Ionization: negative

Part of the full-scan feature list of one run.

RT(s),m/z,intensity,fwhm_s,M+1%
731,199.804,4.4e1,11,-
731,162.987,9.6e0,5,-
732,485.283,3.4e1,2,41
732,127.871,2.4e1,14,-
732,114.940,1.1e1,4,-
733,182.852,8.4e0,3,-
733,243.792,5.1e0,4,-
733,176.831,1.5e1,3,-
733,102.907,8.1e0,4,-
734,114.932,1.1e1,4,-
734,125.874,3.2e1,39,-
734,137.007,2.6e1,4,-
735,125.877,2.4e1,6,-
735,100.933,2.1e1,15,-
735,102.945,1.1e1,7,-
735,112.985,1.0e1,3,-
736,199.804,3.8e1,6,-
736,164.836,1.9e1,8,-
736,161.862,1.6e1,3,-
737,180.866,1.5e1,5,-
737,128.879,4.1e0,6,-
737,141.871,1.4e1,3,-
738,405.265,2.5e1,9,-
739,162.982,1.1e1,5,-
739,129.935,4.6e0,6,-
739,206.973,9.1e0,9,-
740,325.187,8.1e0,2,-
740,112.989,7.1e0,10,-
740,102.947,1.1e1,6,-
741,118.992,7.0e0,16,-
741,314.726,1.3e1,5,-
741,178.873,8.6e0,5,-
741,312.167,5.7e0,3,-
742,182.862,1.0e1,3,-
742,103.919,1.0e1,6,-
742,102.952,8.1e0,5,-
742,265.160,6.1e0,6,-
743,118.924,9.1e0,8,-
743,118.897,7.1e0,10,-
744,637.160,7.1e0,4,-
744,324.762,6.1e0,5,-
744,102.908,4.1e0,7,-
744,112.989,4.1e0,4,-
744,485.287,4.4e1,5,-
745,114.944,9.7e0,5,-
745,183.017,1.1e1,6,-
745,155.868,4.1e0,7,-
745,120.901,4.1e0,7,-
746,114.930,9.4e0,6,-
746,128.882,8.1e0,4,-
746,173.830,7.0e0,5,-
747,486.281,1.9e1,3,-
747,176.831,1.7e1,4,-
747,141.874,8.6e0,6,-
750,311.172,2.6e1,5,-
750,184.862,1.4e1,2,-
750,279.162,1.2e1,4,-
750,100.932,3.0e1,12,-
750,153.872,8.1e0,4,-
750,328.739,6.1e0,4,-
750,146.900,4.1e0,5,-
751,206.823,1.2e1,4,-
751,101.935,9.1e0,4,-
751,155.857,4.1e0,3,-
751,518.971,4.1e0,4,-
751,199.806,4.1e1,14,-
751,163.861,1.3e1,8,-
751,325.178,8.1e0,2,-
751,118.897,7.1e0,5,-
752,195.814,5.2e1,6,-
752,141.869,1.2e1,9,-
752,140.867,1.1e1,4,-
752,143.866,8.1e0,6,-
752,146.928,7.1e0,3,-
753,318.739,1.0e1,4,-
753,117.928,2.7e1,27,-
754,174.830,5.2e1,16,-
754,137.009,2.8e1,17,-
755,112.989,9.1e0,6,-
755,311.165,3.1e1,3,-
755,183.012,9.0e0,5,-
755,104.911,7.1e0,4,-
756,137.008,3.5e1,13,-
757,163.874,7.1e0,5,-
757,103.921,6.3e0,7,-
757,128.928,5.1e0,3,-
758,241.803,7.1e0,6,-
758,113.922,6.1e0,4,-
758,115.923,4.9e1,5,-
758,118.993,8.1e0,3,-
758,162.982,7.1e0,4,-
760,195.810,5.5e1,30,-
760,138.868,3.2e1,6,-
760,125.874,2.0e1,9,-
760,297.736,1.1e1,7,-
760,153.871,9.6e0,4,-
760,487.296,6.1e0,4,-
761,102.909,9.1e0,4,-
761,321.214,7.1e0,3,-
761,162.977,5.1e0,4,-
761,136.874,4.4e1,15,-
761,102.948,1.8e1,2,-
762,134.891,4.2e1,6,-
762,162.841,3.6e1,3,-
762,134.988,8.1e0,3,-
762,151.877,7.1e0,5,-
762,161.861,1.0e1,5,-
764,127.870,2.1e1,5,-
764,218.819,7.1e0,4,-
764,104.912,4.1e0,4,-
764,117.925,2.4e1,6,-
765,102.912,8.1e0,3,-
765,134.985,6.6e0,3,-
765,326.746,5.1e0,4,-
765,182.862,7.1e0,3,-
765,101.927,6.1e0,5,-
765,118.941,4.1e0,5,-
766,405.268,2.3e1,5,-
766,339.205,7.8e0,4,-
766,206.828,6.1e0,6,-
766,126.877,4.1e0,4,-
766,125.869,1.7e1,8,-
767,299.258,1.5e1,6,-
767,325.190,1.0e1,5,-
767,263.165,7.2e0,3,-
767,312.174,8.0e0,6,-
768,206.976,7.9e0,3,-
768,713.186,8.1e0,4,-
769,293.180,1.4e1,6,-
769,118.900,7.1e0,3,-
769,421.226,6.1e0,4,-
769,151.878,5.1e0,6,-
769,120.902,4.1e0,3,-
769,311.173,3.5e1,5,-
769,324.762,1.1e1,5,-
769,171.833,1.0e1,3,-
770,162.837,4.7e1,7,-
770,136.876,3.6e1,3,-
770,125.873,2.1e1,9,-
770,206.823,8.1e0,5,-
770,143.866,6.1e0,6,-
770,305.762,5.1e0,4,-
771,405.276,2.0e1,6,-
771,210.821,7.1e0,6,-
771,321.199,6.0e0,5,-
771,137.010,2.7e1,10,-
771,164.834,1.7e1,5,-
771,887.711,7.1e0,5,-
772,136.872,5.1e1,6,-
773,117.929,2.1e1,7,-
773,309.169,1.5e1,4,-
773,201.805,8.1e0,9,-
773,679.541,4.1e0,4,-
773,134.873,3.1e1,3,-
773,486.281,3.0e1,12,-
773,134.894,2.7e1,5,-
773,161.867,1.1e1,6,-
773,134.986,6.1e0,4,-
774,314.730,1.4e1,2,-
774,162.840,3.7e1,22,-
774,279.165,1.6e1,3,-
775,117.925,1.9e1,7,-
775,190.826,5.1e0,4,-
776,182.862,1.7e1,9,-
776,206.983,6.1e0,3,-
777,405.269,2.4e1,6,-
777,264.176,1.3e1,4,-
777,114.938,1.2e1,6,-
778,138.869,2.8e1,13,-
778,102.910,5.1e0,8,-
779,118.902,1.1e1,6,-
779,159.871,9.9e0,3,-
780,199.805,3.0e1,7,-
780,249.153,5.1e0,7,-
780,125.876,1.4e1,5,-
780,163.861,1.3e1,9,-
781,102.916,7.6e0,4,-
781,145.936,4.1e0,6,-
781,136.871,3.6e1,4,-
781,137.011,2.5e1,5,-
781,321.214,1.1e1,3,-
781,206.980,7.1e0,3,-
782,118.997,6.4e0,4,-
783,137.007,2.8e1,16,-
783,102.948,1.1e1,4,-
783,902.662,1.1e1,3,-
783,299.259,3.5e1,6,-
783,309.173,1.7e1,8,-
784,174.829,5.1e1,19,-
784,201.807,8.2e0,5,-
784,180.858,1.4e1,10,-
784,101.933,6.8e0,7,-
785,164.838,1.4e1,8,-
785,141.867,5.1e0,5,-
785,108.901,4.1e0,5,-
785,176.825,1.6e1,3,-
785,140.871,1.2e1,11,-
785,887.665,9.1e0,6,-
785,101.927,5.6e0,7,-
787,162.974,5.1e0,5,-
